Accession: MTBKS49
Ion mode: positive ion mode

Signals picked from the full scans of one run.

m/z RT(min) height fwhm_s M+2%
812.515 15.81 4.5e1 5 -
614.476 15.81 4.1e1 6 -
570.512 15.82 1.4e2 10 -
845.493 15.82 1.2e2 6 -
149.025 15.82 7.6e1 43 -
739.437 15.82 6.4e1 4 -
847.487 15.82 5.0e1 5 -
530.398 15.82 4.5e1 8 -
725.380 15.82 4.1e1 6 -
833.503 15.82 3.9e1 4 -
599.417 15.83 1.1e2 5 -
609.445 15.83 7.6e1 6 -
615.414 15.83 7.5e1 7 -
970.598 15.83 5.6e1 4 -
764.479 15.83 5.0e1 7 -
629.476 15.83 4.8e1 4 -
607.295 15.84 1.0e2 14 -
754.513 15.84 9.8e1 5 -
717.578 15.84 7.7e1 11 -
737.415 15.84 7.7e1 4 -
618.420 15.84 6.6e1 3 -
616.417 15.84 6.2e1 4 -
832.522 15.84 5.2e1 6 -
589.491 15.84 4.8e1 4 -
583.434 15.85 1.2e2 11 -
738.550 15.85 9.6e1 7 -
748.461 15.85 8.2e1 6 -
680.261 15.85 5.2e1 5 -
181.123 15.86 9.6e1 6 -
801.459 15.86 9.5e1 8 -
763.460 15.86 8.6e1 11 -
383.257 15.86 5.9e1 5 -
761.443 15.86 5.4e1 8 -
679.394 15.86 5.4e1 3 -
625.452 15.86 4.8e1 3 -
700.472 15.86 4.1e1 4 -
802.478 15.86 5.4e1 8 -
603.412 15.86 4.9e1 8 -
659.404 15.86 4.2e1 4 -
716.572 15.87 1.7e2 9 -
